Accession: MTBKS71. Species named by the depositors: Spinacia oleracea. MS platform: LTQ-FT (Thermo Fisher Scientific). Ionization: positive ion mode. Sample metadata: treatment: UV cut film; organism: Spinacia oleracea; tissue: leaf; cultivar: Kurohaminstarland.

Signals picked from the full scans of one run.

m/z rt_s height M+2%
552.879 945 1.1e4 -
394.915 945 8.6e3 -
425.293 945 8.3e3 -
502.618 945 8.1e3 -
266.233 945 8.0e3 -
612.230 947 1.3e4 -
552.862 947 1.2e4 -
541.282 947 8.5e3 -
1105.700 947 8.2e3 -
316.085 948 9.3e3 -
425.277 948 9.2e3 -
272.795 950 2.5e4 -
286.471 950 1.6e4 -
552.840 950 1.5e4 -
789.765 950 1.5e4 -
394.886 950 1.3e4 -
425.261 950 1.2e4 -
460.703 950 1.1e4 -
502.580 950 1.1e4 -
368.561 950 8.2e3 -
551.854 950 8.2e3 -
789.785 952 1.1e4 -
614.264 956 1.7e4 -
1105.648 956 9.9e3 -
460.696 956 7.9e3 -
350.117 961 1.8e4 -
434.725 961 1.6e4 -
612.230 961 1.2e4 -
921.386 961 7.9e3 -
236.184 963 1.5e4 -
691.029 963 1.3e4 -
541.282 963 1.0e4 -
812.419 963 9.2e3 -
691.054 965 1.5e4 -
614.274 965 1.3e4 -
502.585 965 8.4e3 -
460.705 965 8.1e3 -
522.275 965 7.9e3 -
1105.664 967 8.2e3 -
499.266 971 1.5e4 -
499.066 971 1.2e4 -
394.891 971 1.1e4 -
425.268 971 9.9e3 -
281.160 975 1.8e4 -
691.062 976 1.5e4 -
541.485 976 1.4e4 -
614.278 976 1.4e4 -
541.685 976 1.1e4 -
425.272 976 8.5e3 -
691.047 978 1.2e4 -
818.413 978 8.3e3 -
518.676 980 1.0e4 -
691.086 984 1.3e4 -
614.300 984 1.3e4 -
552.872 984 1.2e4 -
789.808 984 1.0e4 -
394.912 984 9.8e3 -
921.439 984 8.5e3 -
502.614 984 8.1e3 -
394.164 986 8.7e3 -
552.854 989 1.0e4 -
552.862 991 1.1e4 -
789.789 991 1.1e4 -
1105.687 991 8.4e3 -
921.415 991 8.1e3 -
614.287 993 1.4e4 -
691.070 993 1.4e4 -
394.903 993 9.4e3 -
425.281 993 8.7e3 -
502.601 993 8.6e3 -
394.905 995 8.6e3 -
614.300 999 1.3e4 -
325.149 1001 9.6e3 -
394.896 1001 8.3e3 -
691.048 1002 1.7e4 -
460.703 1002 9.6e3 -
312.152 1002 8.1e3 -
236.184 1004 1.4e4 -
691.037 1004 1.4e4 -
614.258 1004 1.2e4 -
789.752 1004 1.1e4 -
552.834 1004 1.0e4 -
594.242 1006 2.2e4 -
614.268 1006 1.6e4 -
502.584 1006 1.1e4 -
425.265 1006 1.0e4 -
336.817 1008 2.7e4 -
541.282 1010 1.2e4 -
789.767 1012 1.3e4 -
312.155 1012 8.5e3 -
614.273 1014 1.6e4 -
786.166 1014 1.5e4 -
298.097 1014 1.4e4 -
502.589 1014 1.0e4 -
1382.056 1014 9.6e3 -
337.151 1014 9.3e3 -
346.161 1015 2.5e4 -
805.186 1015 1.7e4 -
425.270 1015 1.1e4 -
393.586 1015 9.6e3 -
394.894 1015 9.2e3 -
460.708 1015 9.1e3 -
966.424 1015 9.0e3 -
368.567 1015 8.3e3 -
699.744 1017 2.0e4 -
350.117 1017 2.0e4 -
699.494 1017 1.7e4 -
805.019 1017 1.4e4 -
413.142 1019 2.6e4 -
386.203 1019 1.9e4 -
369.176 1019 1.3e4 -
394.889 1019 1.2e4 -
691.031 1023 1.5e4 -
614.253 1023 1.4e4 -
552.829 1023 1.3e4 -
394.883 1023 9.4e3 -
425.254 1023 8.1e3 -
802.688 1025 2.3e4 -
789.741 1025 1.1e4 -
394.879 1025 9.4e3 -
307.169 1025 9.2e3 -
552.841 1027 1.5e4 -
802.521 1027 1.3e4 -
368.564 1027 9.0e3 -
1124.684 1027 9.0e3 -
1105.661 1028 9.3e3 -
614.273 1030 1.5e4 -
691.055 1030 1.5e4 -
552.847 1030 1.2e4 -
223.133 1030 1.2e4 -
789.773 1030 1.1e4 -
921.392 1030 1.0e4 -
502.588 1030 9.2e3 -
1012.012 1030 8.2e3 -
394.893 1032 1.1e4 -
255.090 1032 1.1e4 -
425.268 1032 8.8e3 -
339.129 1036 1.9e4 -
540.948 1038 2.5e4 -
811.920 1040 2.7e4 -
547.786 1042 1.3e4 -
614.289 1043 2.6e4 -
350.117 1043 1.8e4 -
460.716 1043 1.3e4 -
656.945 1045 3.1e4 -
656.544 1045 3.0e4 -
691.072 1045 2.9e4 -
547.287 1045 2.7e4 -
789.792 1045 2.5e4 -
552.856 1045 1.9e4 -
1382.099 1045 1.8e4 -
394.900 1045 1.7e4 -
1105.689 1045 1.6e4 -
308.471 1045 1.5e4 -
425.276 1045 1.5e4 -
541.282 1045 1.4e4 -
502.597 1045 1.2e4 -
394.906 1045 1.1e4 -
368.574 1045 1.1e4 -
460.725 1045 9.9e3 -
368.580 1045 8.7e3 -
269.802 1045 8.6e3 -
359.739 1045 8.5e3 -
657.145 1047 2.4e4 -
552.862 1047 2.2e4 -
394.904 1047 1.8e4 -
502.603 1047 1.7e4 -
425.280 1047 1.6e4 -
460.720 1047 1.5e4 -
368.576 1047 1.1e4 -
309.998 1047 1.1e4 -
345.542 1047 8.7e3 -
205.096 1048 2.3e4 -
614.305 1048 1.9e4 -
552.870 1048 1.7e4 -
502.615 1048 1.2e4 -
394.913 1048 1.2e4 -
425.290 1048 1.1e4 -
460.730 1048 9.2e3 -
368.585 1048 8.2e3 -
381.036 1050 8.4e3 -
1062.470 1051 2.9e4 -
605.283 1051 1.7e4 -
708.649 1051 1.6e4 -
789.774 1051 1.5e4 -
931.394 1051 1.3e4 -
614.261 1051 1.0e4 -
425.268 1051 9.7e3 -
552.837 1051 9.2e3 -
409.188 1053 2.0e4 -
921.414 1053 1.4e4 -
1305.790 1053 1.1e4 -
813.372 1053 9.0e3 -
350.117 1055 1.7e4 -
445.213 1055 1.0e4 -
469.354 1055 9.9e3 -
614.276 1056 1.8e4 -
573.267 1056 1.1e4 -
791.394 1058 2.4e4 -
389.108 1058 2.2e4 -
691.054 1058 1.9e4 -
921.393 1058 1.0e4 -
406.135 1060 1.6e4 -
633.700 1060 8.4e3 -
369.166 1063 1.6e4 -
309.998 1063 8.8e3 -
308.001 1063 8.5e3 -
614.304 1065 1.6e4 -
460.733 1065 9.5e3 -
502.617 1065 9.5e3 -
350.117 1067 1.8e4 -
790.061 1067 9.4e3 -
386.203 1067 9.1e3 -
707.844 1069 1.7e4 -
1095.277 1071 2.1e4 -
236.184 1071 1.9e4 -
473.202 1071 1.4e4 -
502.609 1071 1.1e4 -
1095.478 1073 2.4e4 -
1095.679 1073 2.3e4 -
774.243 1073 1.5e4 -
1095.078 1073 1.2e4 -
1095.882 1073 1.0e4 -
425.298 1074 1.0e4 -
791.295 1076 2.9e4 -
1119.729 1076 2.1e4 -
691.062 1076 1.7e4 -
791.045 1076 1.6e4 -
394.897 1076 1.1e4 -
308.001 1076 8.1e3 -
236.184 1080 1.7e4 -
552.865 1080 1.5e4 -
1135.324 1080 1.3e4 -
489.774 1080 8.9e3 -
1106.678 1080 8.5e3 -
1118.726 1082 3.0e4 -
657.168 1082 2.1e4 -
1139.656 1082 1.5e4 -
541.282 1082 1.1e4 -
502.609 1082 1.1e4 -
1123.682 1084 1.1e4 -
540.613 1087 2.9e4 -
580.126 1087 2.3e4 -
696.150 1087 2.1e4 -
695.549 1087 1.8e4 -
695.750 1089 2.8e4 -
645.251 1089 2.8e4 -
579.959 1089 2.4e4 -
696.351 1089 2.0e4 -
288.135 1089 1.7e4 -
1303.380 1091 2.6e4 -
552.884 1091 1.1e4 -
394.922 1091 1.0e4 -
921.451 1091 8.7e3 -
674.343 1093 2.1e4 -
674.142 1093 1.8e4 -
691.118 1093 1.2e4 -
614.328 1093 1.1e4 -
1053.721 1093 9.9e3 -
552.894 1093 9.8e3 -
308.001 1093 9.1e3 -
1111.670 1093 8.2e3 -
789.840 1093 8.2e3 -
1112.286 1095 2.7e4 -
268.082 1095 2.4e4 -
1112.488 1095 1.4e4 -
1112.685 1095 1.1e4 -
691.081 1097 1.9e4 -
369.166 1099 1.8e4 -
457.113 1099 1.7e4 -
963.699 1100 2.1e4 -
896.934 1100 1.0e4 -
394.897 1100 8.8e3 -
1124.685 1100 8.7e3 -
540.948 1102 2.5e4 -
502.598 1102 1.1e4 -
308.001 1102 9.5e3 -
236.184 1104 1.8e4 -
588.178 1104 1.7e4 -
686.206 1104 9.7e3 -
381.036 1104 8.5e3 -
350.117 1106 2.2e4 -
818.273 1106 1.4e4 -
588.033 1106 1.1e4 -
591.172 1106 1.0e4 -
460.714 1106 9.7e3 -
469.354 1106 8.2e3 -
502.618 1107 1.7e4 -
460.732 1107 1.6e4 -
425.293 1107 1.5e4 -
332.151 1107 1.4e4 -
1117.692 1107 1.3e4 -
724.171 1107 9.8e3 -
728.370 1107 9.6e3 -
802.250 1107 8.1e3 -
811.920 1109 3.0e4 -
341.160 1109 2.4e4 -
552.877 1109 2.3e4 -
1117.889 1109 2.3e4 -
170.414 1109 2.0e4 -
1117.492 1109 1.9e4 -
1382.136 1109 1.9e4 -
165.743 1109 1.8e4 -
394.915 1109 1.7e4 -
1105.723 1109 1.6e4 -
502.612 1109 1.6e4 -
921.439 1109 1.5e4 -
461.206 1109 1.4e4 -
368.588 1109 1.1e4 -
1140.659 1109 1.1e4 -
269.806 1109 1.0e4 -
269.798 1109 9.1e3 -
215.841 1109 8.9e3 -
1118.091 1109 8.0e3 -
614.292 1110 2.3e4 -
1105.701 1110 1.6e4 -
552.855 1110 1.4e4 -
691.060 1110 1.4e4 -
1382.110 1110 1.3e4 -
394.910 1110 1.2e4 -
425.286 1110 1.1e4 -
368.583 1110 9.7e3 -
789.774 1110 9.0e3 -
368.575 1110 8.6e3 -
614.294 1112 1.7e4 -
614.317 1112 1.1e4 -
381.036 1112 9.7e3 -
691.103 1112 9.5e3 -
551.854 1112 8.5e3 -
573.314 1114 2.8e4 -
691.072 1114 2.3e4 -
789.792 1114 2.0e4 -
921.422 1114 1.4e4 -
801.246 1114 1.3e4 -
609.266 1115 1.2e4 -
804.294 1115 9.0e3 -
460.722 1119 1.0e4 -
266.233 1120 8.8e3 -
691.087 1122 3.1e4 -
425.292 1122 2.0e4 -
703.350 1122 1.3e4 -
368.585 1122 1.2e4 -
425.275 1124 3.0e4 -
1258.470 1124 3.0e4 -
1105.684 1124 2.6e4 -
349.581 1124 2.6e4 -
786.543 1124 2.4e4 -
368.573 1124 2.3e4 -
359.734 1124 2.0e4 -
269.803 1124 2.0e4 -
524.207 1124 1.9e4 -
539.594 1124 1.8e4 -
932.812 1124 1.7e4 -
349.573 1124 1.6e4 -
269.799 1124 1.2e4 -
179.867 1124 1.2e4 -
154.173 1124 1.2e4 -
800.770 1124 1.2e4 -
1050.674 1124 1.1e4 -
154.173 1124 9.9e3 -
327.710 1124 9.8e3 -
215.840 1124 9.3e3 -
524.540 1126 3.0e4 -
394.893 1126 2.3e4 -
1048.774 1126 2.3e4 -
394.887 1126 2.2e4 -
425.263 1126 2.0e4 -
502.581 1126 2.0e4 -
425.269 1126 2.0e4 -
1159.091 1126 1.9e4 -
539.604 1126 1.8e4 -
789.756 1126 1.8e4 -
269.801 1126 1.7e4 -
460.700 1126 1.6e4 -
502.587 1126 1.5e4 -
539.586 1126 1.5e4 -
179.869 1126 1.5e4 -
215.842 1126 1.4e4 -
800.523 1126 1.4e4 -
1049.889 1126 1.4e4 -
359.730 1126 1.2e4 -
394.883 1126 1.1e4 -
691.023 1128 1.4e4 -
425.253 1128 9.3e3 -
1146.767 1128 9.1e3 -
406.165 1129 2.6e4 23
425.282 1129 1.1e4 -
502.606 1129 1.1e4 -
635.345 1131 1.4e4 -
634.743 1131 1.3e4 -
350.117 1133 2.2e4 -
634.944 1133 2.2e4 -
635.145 1133 2.0e4 -
552.866 1133 1.1e4 -
540.948 1134 2.2e4 -
309.998 1134 1.1e4 -
691.092 1134 9.7e3 -
819.220 1134 9.4e3 -
451.164 1136 2.4e4 -
471.187 1136 1.9e4 -
